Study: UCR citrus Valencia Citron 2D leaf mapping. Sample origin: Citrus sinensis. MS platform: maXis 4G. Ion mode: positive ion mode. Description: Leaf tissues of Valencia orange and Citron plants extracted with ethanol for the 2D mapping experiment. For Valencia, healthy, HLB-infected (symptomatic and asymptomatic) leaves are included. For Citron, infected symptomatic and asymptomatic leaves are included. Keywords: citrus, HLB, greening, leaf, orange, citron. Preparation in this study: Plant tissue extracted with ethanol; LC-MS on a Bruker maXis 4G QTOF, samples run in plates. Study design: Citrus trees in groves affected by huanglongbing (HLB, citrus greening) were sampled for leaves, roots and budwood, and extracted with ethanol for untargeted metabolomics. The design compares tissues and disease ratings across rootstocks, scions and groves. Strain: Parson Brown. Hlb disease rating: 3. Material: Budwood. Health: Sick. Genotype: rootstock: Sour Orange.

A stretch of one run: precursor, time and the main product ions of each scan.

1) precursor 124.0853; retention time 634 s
1) 83.059,32
2) 84.052,40
3) 84.951,23
4) 115.950,10
5) 116.974,18
6) 124.086,999

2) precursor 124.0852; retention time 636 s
1) 84.957,28
2) 91.024,15
3) 102.970,19
4) 107.060,34
5) 112.044,37
6) 124.085,999

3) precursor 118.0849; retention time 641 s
1) 116.972,110
2) 117.071,86
3) 117.957,150
4) 118.085,999

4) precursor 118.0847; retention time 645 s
1) 97.028,67
2) 118.085,999

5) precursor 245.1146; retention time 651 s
1) 116.065,65
2) 124.061,44
3) 130.988,37
4) 146.083,37
5) 154.022,58
6) 160.069,53
7) 162.905,46
8) 171.072,56
9) 180.121,77
10) 184.892,77
11) 185.089,70
12) 187.033,58
13) 189.047,160
14) 190.054,49
15) 192.907,77
16) 193.115,60
17) 210.916,49
18) 212.004,42
19) 212.043,44
20) 212.148,230
21) 212.760,49
22) 216.082,60
23) 220.900,132
24) 221.149,146
25) 224.147,39
26) 231.931,58
27) 233.900,30
28) 238.884,65
29) 238.915,39
30) 239.910,63
31) 243.030,39
32) 245.117,999

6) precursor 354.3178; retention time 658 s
1) 77.003,110
2) 82.028,68
3) 126.022,60
4) 152.033,89
5) 165.095,96
6) 175.132,121
7) 206.188,121
8) 211.010,82
9) 225.855,82
10) 227.118,85
11) 229.083,60
12) 242.845,100
13) 251.268,82
14) 270.980,100
15) 275.055,71
16) 285.270,75
17) 288.897,64
18) 290.989,85
19) 294.121,110
20) 296.847,92
21) 297.934,100
22) 312.983,89
23) 313.293,185
24) 314.264,57
25) 314.293,103
26) 322.881,64
27) 323.176,68
28) 331.302,878
29) 332.314,149
30) 333.836,92
31) 334.041,89
32) 336.848,82
33) 339.844,103
34) 349.056,92
35) 349.241,60
36) 354.317,999

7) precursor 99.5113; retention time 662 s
1) 79.017,353
2) 88.004,999
3) 97.009,793
4) 98.007,490

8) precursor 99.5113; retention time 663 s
1) 88.004,126
2) 97.007,999
3) 98.010,396

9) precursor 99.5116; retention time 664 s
1) 88.004,191
2) 97.006,999
3) 98.011,153

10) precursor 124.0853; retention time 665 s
1) 83.064,24
2) 115.959,15
3) 124.085,999

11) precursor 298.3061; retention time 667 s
1) 90.974,559
2) 137.963,420
3) 155.141,519
4) 175.037,440
5) 184.882,460
6) 201.053,420
7) 213.113,559
8) 221.887,699
9) 231.089,659
10) 232.964,320
11) 233.896,360
12) 235.895,819
13) 237.962,440
14) 251.905,320
15) 252.839,360
16) 256.915,819
17) 258.908,380
18) 268.880,619
19) 277.909,260
20) 296.289,999

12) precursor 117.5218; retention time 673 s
1) 85.036,999
2) 107.942,958

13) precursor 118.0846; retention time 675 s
1) 116.967,214
2) 117.072,38
3) 117.959,187
4) 117.981,32
5) 118.084,999

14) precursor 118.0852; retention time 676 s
1) 76.933,90
2) 118.085,999

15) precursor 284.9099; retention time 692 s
1) 116.972,98
2) 137.961,149
3) 197.111,92
4) 215.855,86
5) 218.907,161
6) 220.865,138
7) 222.882,103
8) 228.893,184
9) 229.103,126
10) 230.871,132
11) 233.898,270
12) 240.919,103
13) 242.281,103
14) 242.891,103
15) 243.886,482
16) 244.864,103
17) 245.013,195
18) 245.111,86
19) 245.819,86
20) 246.906,132
21) 251.915,207
22) 253.914,149
23) 258.882,178
24) 260.951,86
25) 261.890,999
26) 262.893,69
27) 263.889,224
28) 277.913,103
29) 279.907,643
30) 280.886,92
31) 280.907,115
32) 281.896,115
33) 281.920,126
34) 283.241,356
35) 283.278,235
36) 284.908,115

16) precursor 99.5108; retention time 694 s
1) 96.653,276
2) 97.010,999
3) 98.004,368
4) 99.510,585

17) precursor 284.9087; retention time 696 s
1) 116.970,265
2) 117.961,129
3) 194.863,136
4) 196.907,150
5) 200.197,156
6) 202.869,122
7) 210.878,129
8) 215.884,129
9) 216.922,170
10) 221.912,197
11) 229.891,150
12) 230.869,109
13) 233.859,143
14) 233.896,129
15) 237.184,88
16) 238.813,122
17) 238.872,163
18) 242.133,136
19) 243.838,231
20) 243.880,285
21) 246.904,313
22) 251.908,129
23) 253.915,102
24) 256.890,122
25) 257.911,122
26) 261.889,557
27) 266.289,163
28) 279.907,999
29) 280.075,115
30) 281.882,170
31) 283.077,136

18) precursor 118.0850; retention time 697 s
1) 76.933,30
2) 85.944,52
3) 118.086,999

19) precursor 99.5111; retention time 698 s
1) 88.004,646
2) 96.016,241
3) 96.973,155
4) 97.009,999

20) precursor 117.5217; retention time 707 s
1) 76.934,999
2) 94.943,500

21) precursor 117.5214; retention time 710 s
1) 74.938,536
2) 76.931,560
3) 92.949,609
4) 94.944,609
5) 111.963,999
6) 115.961,536

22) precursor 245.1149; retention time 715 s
1) 133.975,71
2) 137.983,82
3) 138.877,100
4) 142.075,78
5) 143.085,86
6) 159.010,61
7) 160.092,96
8) 165.076,86
9) 165.110,82
10) 177.025,64
11) 179.981,75
12) 184.891,114
13) 185.058,46
14) 186.068,93
15) 187.032,50
16) 189.049,89
17) 194.922,82
18) 202.101,68
19) 210.923,68
20) 220.877,64
21) 221.892,75
22) 223.892,61
23) 228.891,111
24) 229.083,78
25) 233.901,118
26) 238.919,78
27) 243.276,86
28) 245.112,999

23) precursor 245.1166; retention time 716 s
1) 107.963,73
2) 116.973,82
3) 131.049,82
4) 172.089,106
5) 177.054,118
6) 182.955,98
7) 184.886,110
8) 188.040,216
9) 189.051,220
10) 208.256,118
11) 210.883,167
12) 213.083,69
13) 214.110,94
14) 215.074,73
15) 220.902,94
16) 229.128,135
17) 238.030,147
18) 238.834,90
19) 238.871,49
20) 238.921,94
21) 243.273,73
22) 245.118,999

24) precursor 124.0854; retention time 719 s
1) 107.058,9
2) 124.086,999

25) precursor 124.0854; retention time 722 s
1) 80.052,10
2) 94.059,6
3) 115.966,10
4) 124.085,999

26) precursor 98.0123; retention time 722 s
1) 97.010,764
2) 97.078,455
3) 98.012,999
4) 98.080,529

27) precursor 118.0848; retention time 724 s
1) 94.939,42
2) 112.952,28
3) 118.085,999

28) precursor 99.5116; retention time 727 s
1) 88.006,321
2) 97.008,579
3) 99.512,999

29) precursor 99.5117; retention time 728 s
1) 87.005,444
2) 87.981,555
3) 97.010,999
4) 98.007,904

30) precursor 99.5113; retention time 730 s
1) 83.996,708
2) 97.010,999
3) 97.996,770

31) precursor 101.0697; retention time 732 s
1) 88.019,49
2) 98.007,41
3) 101.069,999

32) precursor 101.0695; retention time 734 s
1) 97.992,81
2) 99.003,44
3) 101.069,999

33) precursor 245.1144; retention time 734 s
1) 115.960,100
2) 116.969,79
3) 124.084,116
4) 133.973,120
5) 159.090,95
6) 165.107,75
7) 171.201,50
8) 185.884,83
9) 188.060,62
10) 189.052,381
11) 201.053,112
12) 201.105,91
13) 202.908,133
14) 203.071,62
15) 210.884,62
16) 214.851,66
17) 215.022,133
18) 216.107,104
19) 225.879,87
20) 226.173,70
21) 227.112,66
22) 228.892,87
23) 243.282,95
24) 245.116,999

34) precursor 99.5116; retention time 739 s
1) 88.004,712
2) 97.004,749
3) 97.510,287
4) 99.511,999

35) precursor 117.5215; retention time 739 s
1) 92.945,812
2) 100.039,999
3) 104.939,593

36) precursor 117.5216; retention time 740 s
1) 92.948,999
2) 104.937,799

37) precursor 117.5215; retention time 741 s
1) 94.941,999

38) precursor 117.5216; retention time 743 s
1) 85.066,999

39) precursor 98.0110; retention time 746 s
1) 97.003,754
2) 97.072,773
3) 98.069,999
4) 98.097,377

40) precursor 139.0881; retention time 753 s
1) 92.948,147
2) 97.076,161
3) 116.974,91
4) 139.087,999
